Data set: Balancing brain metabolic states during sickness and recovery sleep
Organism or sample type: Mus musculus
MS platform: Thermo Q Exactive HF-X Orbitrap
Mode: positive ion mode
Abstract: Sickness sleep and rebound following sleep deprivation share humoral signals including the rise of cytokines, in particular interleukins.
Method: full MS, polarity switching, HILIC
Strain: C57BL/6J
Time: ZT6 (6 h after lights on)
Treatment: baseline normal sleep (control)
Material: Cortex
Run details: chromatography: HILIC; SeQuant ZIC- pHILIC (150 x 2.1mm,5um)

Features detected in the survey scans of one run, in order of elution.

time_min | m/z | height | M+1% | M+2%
11.12 | 190.0498 | 6.3e5 | - | -
11.12 | 123.0402 | 5.8e5 | - | -
11.12 | 247.1664 | 5.1e5 | - | -
11.12 | 212.1000 | 5.0e5 | - | -
11.12 | 146.9803 | 4.8e5 | - | -
11.12 | 212.1207 | 4.8e5 | - | -
11.12 | 207.1240 | 3.7e5 | - | -
11.12 | 249.0716 | 3.5e5 | - | -
11.12 | 196.0802 | 2.9e5 | - | -
11.12 | 131.1179 | 2.5e5 | - | -
11.14 | 144.9821 | 9.8e5 | - | -
11.14 | 659.9018 | 5.7e5 | - | -
11.14 | 621.5680 | 4.6e5 | - | -
11.14 | 660.0556 | 3.9e5 | - | -
11.14 | 251.0465 | 3.6e5 | - | -
11.14 | 447.1165 | 3.3e5 | - | -
11.16 | 621.4424 | 7.7e5 | - | -
11.16 | 714.5579 | 4.7e5 | - | -
11.16 | 621.6938 | 3.6e5 | - | -
11.18 | 176.9525 | 3.2e6 | - | -
11.18 | 194.0030 | 1.4e6 | - | -
11.18 | 74.0963 | 9.4e5 | - | -
11.18 | 95.9965 | 9.1e5 | - | -
11.20 | 135.1015 | 3.5e6 | - | -
11.20 | 714.8082 | 8.2e5 | - | -
11.20 | 612.7657 | 4.4e5 | - | -
11.21 | 188.1154 | 1.3e6 | - | -
11.21 | 205.1545 | 9.6e5 | - | -
11.23 | 176.9530 | 2.7e6 | - | -
11.23 | 86.0600 | 1.5e6 | - | -
11.23 | 193.9925 | 1.4e6 | - | -
11.23 | 612.8361 | 6.1e5 | - | -
11.23 | 710.2192 | 4.8e5 | - | -
11.23 | 259.9662 | 4.6e5 | - | -
11.23 | 212.0712 | 3.7e5 | - | -
11.23 | 121.0283 | 3.1e5 | - | -
11.25 | 259.0212 | 3.1e5 | - | -
11.27 | 176.9675 | 3.3e6 | - | -
11.27 | 193.9935 | 1.4e6 | - | -
11.29 | 828.4214 | 2.8e5 | - | -
11.29 | 176.2884 | 2.7e5 | - | -
11.31 | 95.9965 | 5.7e5 | - | -
11.31 | 90.0913 | 5.4e5 | - | -
11.31 | 659.6693 | 3.4e5 | - | -
11.33 | 444.0311 | 8.9e5 | - | -
11.33 | 659.7459 | 8.4e5 | - | -
11.33 | 120.0654 | 3.1e5 | - | -
11.34 | 176.9531 | 1.9e6 | - | -
11.34 | 195.9770 | 6.0e5 | - | -
11.34 | 212.0890 | 5.6e5 | - | -
11.36 | 195.0877 | 4.0e5 | - | -
11.36 | 148.0968 | 3.9e5 | - | -
11.36 | 108.0443 | 2.5e5 | - | -
11.38 | 714.7248 | 5.0e5 | - | -
11.40 | 104.1090 | 1.5e6 | - | -
11.42 | 91.0542 | 1.1e6 | 9 | -
11.42 | 212.1013 | 5.6e5 | - | -
11.42 | 193.0342 | 3.4e5 | - | -
11.42 | 178.9504 | 2.7e5 | - | -
11.44 | 124.0968 | 2.3e6 | - | -
11.44 | 95.9966 | 6.4e5 | - | -
11.44 | 129.0182 | 6.4e5 | - | -
11.44 | 139.0025 | 3.9e5 | - | -
11.44 | 715.0582 | 3.8e5 | - | -
11.44 | 76.0757 | 3.4e5 | - | -
11.44 | 714.9752 | 3.2e5 | - | -
11.44 | 194.0059 | 3.2e5 | - | -
11.46 | 265.1116 | 3.3e5 | - | -
11.46 | 147.0287 | 2.6e5 | - | -
11.47 | 128.1069 | 2.7e6 | - | -
11.47 | 352.9476 | 6.4e5 | - | -
11.47 | 354.9141 | 3.9e5 | - | -
11.51 | 176.9667 | 2.0e6 | - | -
11.53 | 98.9841 | 2.6e6 | - | -
11.53 | 177.0544 | 1.1e6 | - | -
11.53 | 406.1452 | 3.0e5 | - | -
11.55 | 193.9928 | 8.4e5 | - | -
11.55 | 614.7720 | 4.9e5 | - | -
11.55 | 172.1161 | 3.6e5 | - | -
11.57 | 104.0706 | 5.7e6 | - | -
11.57 | 322.9925 | 3.3e6 | 5 | -
11.57 | 341.0031 | 1.2e6 | - | -
11.57 | 516.9669 | 6.5e5 | - | -
11.57 | 212.0894 | 5.4e5 | - | -
11.57 | 119.0855 | 4.0e5 | - | -
11.59 | 492.8777 | 3.5e5 | - | -
11.59 | 224.0765 | 3.3e5 | - | -
11.60 | 212.0985 | 1.1e6 | - | -
11.60 | 333.9402 | 8.3e5 | - | -
11.60 | 316.9138 | 6.0e5 | - | -
11.62 | 668.8411 | 2.5e5 | - | -
11.64 | 104.0706 | 5.7e6 | - | -
11.66 | 212.1010 | 5.0e5 | - | -
11.68 | 176.9531 | 1.3e6 | - | -
11.68 | 175.1442 | 8.1e5 | - | -
11.68 | 414.8620 | 3.6e5 | - | -
11.68 | 212.1028 | 2.8e5 | - | -
11.72 | 176.9901 | 1.6e6 | - | -
11.72 | 352.9885 | 4.5e5 | - | -
11.72 | 212.1200 | 4.1e5 | - | -
11.72 | 176.9848 | 2.7e5 | - | -
11.74 | 352.9235 | 6.6e5 | - | -
11.75 | 352.9223 | 6.7e5 | - | -
11.77 | 176.9516 | 1.5e6 | - | -
11.77 | 632.8135 | 3.1e5 | - | -
11.77 | 134.1175 | 2.6e5 | - | -
11.79 | 193.9755 | 5.5e5 | - | -
11.83 | 98.9841 | 2.4e6 | - | -
11.83 | 176.9526 | 1.3e6 | - | -
11.83 | 321.9124 | 1.1e6 | 16 | -
11.83 | 275.9431 | 5.7e5 | - | -
11.83 | 95.9966 | 4.2e5 | - | -
11.83 | 352.9911 | 3.2e5 | - | -
11.85 | 122.0811 | 2.9e6 | - | -
11.85 | 258.9166 | 4.1e5 | - | -
11.85 | 195.1227 | 3.7e5 | - | -
11.87 | 124.0869 | 2.5e6 | - | -
11.87 | 194.0196 | 5.3e5 | - | -
11.87 | 212.0893 | 4.9e5 | - | -
11.87 | 456.8496 | 3.5e5 | - | -
11.88 | 176.9897 | 1.4e6 | - | -
11.88 | 434.8804 | 3.3e5 | - | -
11.90 | 203.1502 | 2.0e6 | 9 | -
11.92 | 176.9670 | 1.6e6 | - | -
11.92 | 212.0895 | 5.3e5 | - | -
11.94 | 176.9774 | 6.1e5 | - | -
11.94 | 406.1452 | 4.9e5 | - | -
11.98 | 135.1016 | 2.9e6 | - | -
11.98 | 176.9757 | 1.4e6 | - | -
11.98 | 176.9517 | 1.3e6 | - | -
11.98 | 352.8808 | 3.7e5 | - | -
12.00 | 341.0030 | 1.2e6 | - | -
12.00 | 516.9669 | 4.2e5 | - | -
12.02 | 98.9841 | 2.2e6 | - | -
12.02 | 692.9303 | 2.6e5 | - | -
12.03 | 135.1015 | 3.1e6 | - | -
12.03 | 128.1070 | 2.6e6 | - | -
12.03 | 176.9835 | 3.5e5 | - | -
12.05 | 176.9901 | 1.2e6 | - | -
12.05 | 176.9532 | 8.8e5 | - | -
12.05 | 194.0196 | 4.7e5 | - | -
12.07 | 212.1200 | 3.6e5 | - | -
12.07 | 238.0238 | 3.2e5 | - | -
12.09 | 194.0844 | 4.7e6 | - | -
12.09 | 171.1128 | 2.9e6 | - | -
12.09 | 132.1019 | 2.8e6 | - | -
12.09 | 397.9202 | 5.4e5 | - | -
12.11 | 193.9933 | 6.4e5 | - | -
12.11 | 334.9240 | 4.0e5 | - | -
12.16 | 95.9966 | 3.9e5 | - | -
12.18 | 126.0549 | 2.7e5 | - | -
12.20 | 98.9841 | 2.0e6 | - | -
12.20 | 164.1280 | 4.1e5 | - | -
12.22 | 84.0807 | 4.0e5 | - | -
12.24 | 130.0862 | 9.0e5 | - | -
12.26 | 104.0705 | 5.5e6 | - | -
12.26 | 176.9901 | 1.1e6 | - | -
12.26 | 194.0195 | 4.6e5 | - | -
12.28 | 135.1015 | 3.6e6 | - | -
12.28 | 122.0811 | 2.9e6 | - | -
12.28 | 212.1198 | 3.5e5 | - | -
12.28 | 352.9881 | 3.2e5 | - | -
12.30 | 102.0913 | 8.1e5 | - | -
12.33 | 98.9841 | 1.9e6 | - | -
12.33 | 176.9669 | 1.1e6 | - | -
12.33 | 352.9241 | 5.4e5 | - | -
12.35 | 124.0968 | 2.4e6 | - | -
12.35 | 86.0600 | 1.8e6 | - | -
12.35 | 100.1120 | 8.8e5 | - | -
12.37 | 352.9474 | 5.6e5 | - | -
12.37 | 95.9965 | 3.3e5 | - | -
12.43 | 176.9523 | 1.1e6 | - | -
12.43 | 103.0866 | 6.4e5 | - | -
12.43 | 95.9966 | 3.7e5 | - | -
12.43 | 352.8816 | 3.3e5 | - | -
12.44 | 132.1019 | 2.5e6 | - | -
12.44 | 124.0869 | 2.4e6 | - | -
12.44 | 176.9667 | 1.3e6 | - | -
12.44 | 352.9244 | 6.5e5 | - | -
12.44 | 193.9934 | 5.9e5 | - | -
12.44 | 401.8787 | 5.6e5 | - | -
12.44 | 212.0902 | 5.5e5 | - | -
12.44 | 536.8162 | 2.7e5 | - | -
12.50 | 122.0811 | 3.0e6 | - | -
12.52 | 193.9927 | 4.9e5 | - | -
12.56 | 135.1015 | 3.4e6 | - | -
12.56 | 352.9473 | 5.6e5 | - | -
12.56 | 191.1390 | 4.7e5 | - | -
12.58 | 98.9842 | 1.8e6 | - | -
12.59 | 95.9966 | 3.2e5 | - | -
12.61 | 122.0811 | 2.8e6 | - | -
12.61 | 176.9908 | 9.2e5 | - | -
12.61 | 194.0204 | 3.7e5 | - | -
12.61 | 212.1208 | 3.3e5 | - | -
12.65 | 352.9233 | 6.1e5 | - | -
12.65 | 712.8481 | 2.7e5 | - | -
12.69 | 122.0811 | 3.1e6 | - | -
12.69 | 128.1070 | 2.2e6 | - | -
12.71 | 322.0766 | 2.0e6 | 12 | -
12.71 | 194.0200 | 3.0e5 | - | -
